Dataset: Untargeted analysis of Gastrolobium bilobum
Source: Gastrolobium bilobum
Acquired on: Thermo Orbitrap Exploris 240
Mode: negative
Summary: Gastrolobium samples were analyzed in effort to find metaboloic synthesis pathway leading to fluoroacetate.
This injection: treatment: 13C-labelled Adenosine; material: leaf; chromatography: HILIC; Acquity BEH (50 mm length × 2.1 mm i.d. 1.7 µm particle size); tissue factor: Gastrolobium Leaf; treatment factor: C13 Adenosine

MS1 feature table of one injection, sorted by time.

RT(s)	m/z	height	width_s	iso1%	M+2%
13	329.2335	4.0e5	1	16	-
13	267.1602	2.5e5	1	20	-
13	364.1614	1.4e5	1	-	-
13	211.0613	1.3e5	1	-	-
13	308.1211	1.2e5	1	-	-
13	351.2178	9.6e4	1	-	-
13	180.8997	6.9e4	1	-	-
13	392.2292	5.7e4	1	-	-
13	181.0255	5.1e4	1	-	-
13	405.1959	5.0e4	1	-	-
13	499.3277	4.9e4	1	-	-
13	270.2075	2.6e5	1	19	-
13	199.0976	1.4e5	1	-	-
13	353.2005	1.2e5	1	-	-
13	207.9186	9.8e4	3	-	-
13	159.0663	9.7e4	1	-	-
13	201.1495	9.3e4	1	-	-
13	390.2131	6.8e4	1	-	-
13	414.2132	5.0e4	1	-	-
14	115.0149	2.9e5	1	-	-
14	141.0921	1.5e5	1	-	-
14	349.2095	1.3e5	1	-	-
14	287.2228	1.2e5	1	-	-
14	366.1994	1.1e5	1	-	-
14	124.9840	8.3e4	1	-	-
14	474.2342	6.1e4	1	-	-
14	455.1899	5.9e4	1	-	-
14	238.0723	5.0e4	1	-	-
14	146.9660	4.4e5	2	-	-
14	404.1929	2.6e5	1	-	-
14	317.0667	1.9e5	1	-	-
14	327.2179	1.6e5	2	-	-
14	256.1918	1.5e5	1	-	-
14	306.1197	1.3e5	1	-	-
14	241.1081	1.2e5	1	-	-
14	362.1719	7.2e4	1	-	-
14	155.8657	5.3e4	2	-	-
14	363.1790	5.1e4	1	-	-
14	281.1159	5.0e4	1	-	-
14	253.1445	4.1e5	1	18	-
14	129.0191	4.0e5	1	-	-
14	256.1554	3.5e5	1	14	-
14	171.1027	2.7e5	1	-	-
14	234.0368	2.0e5	1	-	-
14	297.1344	1.6e5	1	-	-
14	329.1608	1.4e5	1	-	-
14	515.2137	1.0e5	1	-	-
14	153.8686	8.4e4	3	-	-
14	183.0662	6.7e4	3	-	-
14	154.0146	6.2e4	1	-	-
14	359.0987	1.8e5	1	23	-
14	171.0411	1.6e5	1	-	-
14	167.8367	7.9e4	2	-	-
14	355.1583	7.3e4	1	-	-
14	322.1871	7.0e4	1	-	-
14	361.1506	6.8e4	1	-	-
14	383.0025	2.6e5	1	-	-
14	99.0088	2.1e5	1	-	-
14	272.9344	2.1e5	1	-	-
14	268.0940	1.8e5	1	-	-
14	285.0840	1.7e5	1	-	-
14	395.0984	1.5e5	1	-	-
14	427.1604	1.2e5	1	-	-
14	231.9921	1.2e5	1	-	-
14	315.1814	1.1e5	1	-	-
14	169.8340	1.0e5	2	-	-
14	251.1272	9.0e4	1	-	-
14	361.0761	7.9e4	1	-	-
14	347.0256	6.3e5	1	-	-
14	277.1446	5.7e5	1	-	-
14	342.1015	3.3e5	1	-	-
14	416.1928	2.6e5	1	30	-
14	278.1535	2.6e5	1	-	-
14	310.1636	2.5e5	1	-	-
14	451.1611	2.0e5	1	-	-
14	111.0088	1.2e5	1	-	-
14	263.0408	1.2e5	1	-	-
14	85.0295	1.1e5	1	-	-
14	326.1375	1.1e5	1	-	-
14	371.0990	9.0e4	1	-	-
14	318.9394	8.5e4	1	-	-
14	397.2250	7.4e4	1	-	-
14	291.0359	6.6e4	1	-	-
14	237.0019	6.1e4	1	-	-
14	61.9892	5.1e4	1	-	-
14	280.1498	1.2e5	1	-	-
14	159.1027	1.2e5	1	-	-
14	536.9865	9.6e4	1	-	-
14	345.0828	9.6e4	1	-	-
14	162.9029	7.9e4	1	-	-
14	359.9429	6.8e4	1	-	-
14	399.2754	5.6e4	1	-	-
15	353.2157	1.6e5	1	-	-
15	499.2009	1.4e5	1	-	-
15	313.1653	1.1e5	2	-	-
15	237.1109	6.4e4	1	-	-
15	171.8315	5.8e4	2	-	-
15	253.1082	5.6e4	1	-	-
15	291.1560	2.9e5	1	-	-
15	224.8035	2.8e5	1	-	-
15	290.0631	1.8e5	1	-	-
15	264.1374	1.2e5	1	-	-
15	371.2438	9.3e4	1	-	-
15	285.1708	7.2e4	2	-	-
15	416.3019	7.2e4	1	-	-
15	297.1702	2.5e5	1	-	-
15	241.1066	2.3e5	1	-	-
15	226.8012	2.1e5	1	-	-
15	330.0414	1.5e5	1	-	-
15	290.0882	1.3e5	1	-	-
15	286.0514	1.2e5	1	-	-
15	485.1850	1.2e5	1	-	-
15	258.0958	7.1e4	1	-	-
15	304.1040	5.7e4	1	-	-
15	409.2229	5.4e4	1	-	-
15	222.8300	4.9e4	3	-	-
15	195.8109	6.0e5	2	-	-
15	329.2334	4.0e5	1	18	-
15	199.8050	3.7e5	2	-	-
15	257.8192	3.1e5	1	-	-
15	255.8222	3.1e5	2	-	-
15	127.1129	2.5e5	1	-	-
15	227.1289	2.1e5	2	-	-
15	273.1706	2.0e5	1	-	-
15	273.0435	1.9e5	1	-	-
15	517.2287	1.4e5	1	-	-
15	271.0010	1.3e5	1	-	-
15	259.8161	1.2e5	3	-	-
15	272.9989	9.9e4	1	-	-
15	410.1616	9.7e4	1	-	-
15	319.0486	9.6e4	1	-	-
15	297.9834	8.3e4	1	-	-
15	178.0469	7.9e4	1	-	-
15	201.8020	7.8e4	2	-	-
15	180.9812	6.3e4	1	-	-
15	224.8269	5.9e4	1	-	-
15	381.1918	5.3e4	1	-	-
15	168.9635	3.0e5	1	-	-
15	457.2057	2.0e5	1	-	-
15	468.0773	1.8e5	1	-	-
15	283.1104	1.7e5	1	-	-
15	431.2289	1.5e5	1	-	-
15	240.1606	1.1e5	1	-	-
15	226.1450	1.0e5	1	-	-
15	424.1765	9.5e4	1	-	-
15	365.1950	9.3e4	1	-	-
15	433.1080	6.0e4	1	-	-
15	189.0768	3.7e5	1	-	-
15	426.1353	1.6e5	1	-	-
15	285.1343	1.5e5	1	-	-
15	293.1398	1.4e5	1	-	-
15	251.0157	1.3e5	1	-	-
15	353.1603	1.1e5	1	-	-
15	399.2389	1.1e5	1	-	-
15	163.0401	8.3e4	1	-	-
15	199.0611	8.2e4	2	-	-
15	428.1898	7.0e4	1	-	-
16	361.2232	3.9e5	1	25	-
16	270.0200	2.5e5	1	-	-
16	315.1814	2.3e5	1	-	-
16	301.1656	1.7e5	1	-	-
16	271.0823	1.5e5	1	-	-
16	172.0404	1.3e5	1	-	-
16	281.1425	1.1e5	1	-	-
16	341.2697	1.0e5	1	-	-
16	417.2126	1.0e5	1	-	-
16	386.1931	1.0e5	1	-	-
16	348.0574	9.7e4	1	-	-
16	367.1760	8.6e4	1	-	-
16	177.0195	7.6e4	1	-	-
16	267.1237	7.4e4	1	-	-
16	360.1656	5.5e4	1	-	-
16	341.1606	5.0e4	1	-	-
16	245.0965	5.8e5	1	-	-
16	288.1089	5.7e5	1	-	-
16	397.1845	4.7e5	1	-	-
16	325.1294	4.7e5	1	-	-
16	334.0780	3.9e5	1	-	-
16	179.0350	3.5e5	1	16	-
16	429.1220	3.0e5	1	-	-
16	275.1501	2.9e5	1	-	-
16	257.1397	2.8e5	1	-	-
16	272.0754	2.4e5	1	-	-
16	125.0972	2.0e5	1	-	-
16	276.9935	2.0e5	1	-	-
16	339.1461	1.9e5	1	-	-
16	143.1078	1.9e5	1	-	-
16	308.0921	1.9e5	1	-	-
16	413.2180	1.8e5	1	-	-
16	371.1711	1.7e5	1	-	-
16	304.0127	1.6e5	1	-	-
16	361.1141	1.6e5	1	-	-
16	223.0742	1.6e5	1	-	-
16	291.2000	1.5e5	1	-	-
16	271.1552	1.5e5	1	-	-
16	305.2156	1.5e5	1	-	-
16	351.0872	1.3e5	1	-	-
16	239.1289	1.2e5	2	-	-
16	328.0257	1.1e5	1	-	-
16	357.1921	1.1e5	1	-	-
16	213.0769	9.7e4	1	-	-
16	259.1187	9.4e4	1	-	-
16	283.1552	7.3e4	1	-	-
16	271.0589	6.7e4	1	-	-
16	299.1865	6.4e4	1	-	-
16	259.1551	6.2e4	1	-	-
16	163.9856	4.9e4	1	-	-
16	358.0782	3.7e5	1	-	-
16	438.1771	3.0e5	1	-	-
16	221.0821	2.1e5	1	-	-
16	213.1133	2.0e5	1	-	-
16	165.0191	1.9e5	1	-	-
16	277.1842	1.9e5	1	-	-
16	241.1445	1.5e5	2	-	-
16	383.1698	1.4e5	1	-	-
16	273.1346	1.3e5	1	-	-
16	163.0250	1.3e5	1	-	-
16	72.9931	1.2e5	1	-	-
16	297.0981	1.0e5	1	-	-
16	265.0564	9.0e4	1	-	-
16	231.1601	8.0e4	1	-	-
16	195.0300	5.9e4	1	-	-
16	264.0724	5.7e4	1	-	-
16	299.1138	5.3e4	1	-	-
16	261.1343	3.6e5	1	-	-
16	117.0193	3.5e5	1	-	-
16	211.1340	3.1e5	1	-	-
16	237.9938	3.0e5	1	-	-
16	137.0245	2.7e5	1	-	-
16	229.1080	1.9e5	1	-	-
16	199.0975	1.8e5	1	-	-
16	99.0088	1.5e5	1	-	-
16	374.1456	1.4e5	1	-	-
16	229.0717	9.1e4	1	-	-
16	271.1187	6.8e4	1	-	-
16	429.2177	5.0e5	0	-	-
16	301.1341	4.7e5	1	-	-
16	291.1053	4.6e5	1	-	-
16	369.1213	4.5e5	1	-	-
16	243.1238	3.5e5	1	-	-
16	175.0612	3.0e5	1	-	-
16	303.0877	2.7e5	0	-	-
16	338.1570	1.8e5	1	-	-
16	401.0590	1.8e5	1	-	-
16	323.1162	1.7e5	1	-	-
16	333.0440	1.7e5	1	-	-
16	283.0824	1.6e5	1	-	-
16	364.0100	1.6e5	1	-	-
16	196.0615	1.2e5	1	-	-
16	239.0926	1.2e5	1	-	-
16	101.0244	1.0e5	2	-	-
16	321.1670	8.4e4	1	-	-
16	320.0988	6.5e4	1	-	-
16	269.1311	2.3e5	1	-	-
16	145.0870	1.3e5	1	-	-
16	207.0510	1.0e5	1	-	-
16	399.1329	5.5e5	0	-	-
16	278.0680	2.9e5	1	-	-
16	387.1882	2.2e5	1	-	-
16	332.1464	1.9e5	1	-	-
16	142.9986	1.3e5	1	-	-
16	79.9579	8.2e4	1	-	-
16	194.9887	5.4e4	2	-	-
17	319.0283	5.1e5	1	-	-
17	212.8847	5.1e5	1	-	-
17	340.1184	4.9e5	1	-	-
17	279.0106	4.1e5	1	-	-
17	385.1175	3.6e5	1	-	-
17	239.9037	3.3e5	1	-	-
17	241.0120	3.2e5	1	-	-
17	410.1126	2.0e5	1	-	-
17	276.0837	1.8e5	1	-	-
17	261.0778	1.8e5	1	-	-
17	188.8946	1.6e5	1	-	-
17	256.0860	1.3e5	1	-	-
17	205.0354	1.3e5	1	-	-
17	345.9821	1.1e5	1	-	-
17	157.8720	1.1e5	1	-	-
17	373.0011	1.0e5	1	-	-
17	243.0090	1.0e5	1	-	-
17	362.8753	9.4e4	2	-	-
17	344.9790	9.0e4	12	-	-
17	409.1699	8.4e4	1	-	-
17	122.8944	8.4e4	1	-	-
17	242.8992	8.2e4	1	-	-
17	277.1228	7.0e4	1	-	-
17	144.9433	6.2e4	2	-	-
17	293.0158	5.3e4	1	-	-
17	79.9563	5.2e4	1	-	-
17	136.8630	4.0e5	1	-	-
17	337.1440	3.8e5	1	-	-
17	143.0462	3.7e5	1	-	-
17	245.8949	3.5e5	1	-	-
17	224.9088	3.1e5	1	-	-
17	168.8871	2.7e5	1	-	-
17	339.0206	2.6e5	1	-	-
17	141.8681	2.5e5	2	-	-
17	195.9060	2.2e5	1	-	-
17	155.8742	1.9e5	1	-	-
17	199.0070	1.7e5	1	-	-
17	259.0934	1.5e5	1	-	-
17	305.0128	1.1e5	1	-	-
17	159.8868	1.1e5	1	-	-
17	336.8589	9.6e4	2	-	-
17	435.1879	9.2e4	1	-	-
17	161.8757	6.2e4	1	-	-
17	138.8602	5.6e4	1	-	-
17	178.8152	4.9e4	1	-	-
17	206.0419	5.2e5	1	-	-
17	257.0391	1.3e5	1	-	-
17	189.9315	1.3e5	2	-	-
17	213.8834	1.1e5	2	-	-
17	292.8962	9.8e4	1	-	-
17	265.8773	9.3e4	1	-	-
17	356.0109	9.1e4	1	-	-
17	445.2410	8.7e4	1	-	-
17	366.8572	8.4e4	2	-	-
17	294.0420	7.1e4	1	-	-
17	185.8657	3.9e5	1	-	-
17	197.8898	2.4e5	2	-	-
17	326.0730	2.2e5	1	-	-
17	240.9022	2.2e5	1	-	-
17	143.8652	1.7e5	1	-	-
17	339.8382	1.3e5	2	-	-
17	188.9331	1.1e5	8	-	-
17	170.8842	8.5e4	1	-	-
17	277.0517	7.9e4	1	-	-
17	210.8673	7.9e4	2	-	-
17	159.8787	7.6e4	1	-	-
17	377.0703	7.5e4	1	-	-
17	164.8361	3.4e5	2	-	-
17	102.9488	1.2e5	5	-	-
17	386.8413	8.6e4	3	36	-
17	84.9512	2.4e5	1	-	-
17	167.9317	2.0e5	1	-	-
17	258.9159	1.8e5	7	-	-
17	170.8709	8.3e4	5	-	-
17	169.9288	7.9e4	1	-	-
17	119.9470	7.5e4	7	-	-
17	165.0226	7.5e4	4	-	-
17	145.9498	6.2e4	1	-	-
17	158.8467	6.1e4	3	-	-
18	100.9336	4.4e5	1	-	-
18	180.8996	1.4e5	7	-	-
18	71.0138	2.0e5	1	-	-
18	199.9813	1.4e5	1	-	-
18	275.9061	8.0e4	2	-	-
18	237.0769	6.4e4	1	-	-
18	116.0070	9.2e4	1	-	-
18	280.0311	5.8e4	1	-	-
18	229.9372	3.0e5	7	-	-
18	320.1000	6.2e4	2	-	-
18	331.0606	6.1e4	1	-	-
18	367.0373	5.5e4	1	-	-
18	256.0408	5.2e4	3	-	-
19	394.0563	3.4e5	1	13	-
19	233.9364	1.1e5	7	-	-
19	445.0535	8.9e4	1	-	-
19	177.9032	7.5e4	1	-	-
19	335.8911	7.4e4	4	-	-
19	136.8917	6.4e4	3	-	-
19	115.9207	7.9e4	3	-	-
19	273.8913	5.2e4	4	-	-
19	102.9319	5.2e4	4	-	-
19	129.9364	1.9e5	5	-	-
19	197.9632	1.5e5	7	-	-
19	287.0226	7.1e4	2	-	-
19	101.9338	1.7e5	3	-	-
19	213.8792	1.4e5	3	-	-
19	188.1009	1.0e5	2	-	-
19	163.8974	8.0e4	2	-	-
19	215.8766	6.5e4	1	-	-
19	173.9262	4.1e5	5	-	-
19	184.0615	1.0e5	4	-	-
19	343.2127	9.1e4	3	-	-
19	142.9290	8.6e4	3	-	-
19	153.8686	6.8e4	3	-	-
19	145.9236	1.9e5	3	17	20
19	113.0244	1.8e5	2	-	-
19	134.8947	1.7e5	3	-	-
19	229.9010	7.8e4	3	-	-
19	98.9392	7.4e4	3	-	-
19	297.1378	7.3e4	4	-	-
19	254.0518	6.9e4	1	-	-
19	171.0121	5.0e4	2	-	-
20	352.0674	1.3e5	3	-	-
20	237.0615	1.0e5	2	-	-
20	171.9469	9.6e4	4	-	-
20	118.9242	9.3e4	3	-	-
20	227.0327	7.5e4	2	-	-
20	315.8335	5.9e4	6	-	-
20	383.1896	5.0e4	3	-	-
20	287.0021	7.3e4	7	-	-
20	99.9258	6.7e4	4	-	-
20	57.9757	5.7e4	6	-	-
20	289.0718	2.4e5	3	-	-
20	326.9034	7.4e4	5	-	-
20	285.9085	6.0e4	5	-	-
20	232.9313	6.2e5	7	-	-
20	325.1843	1.5e5	4	-	-
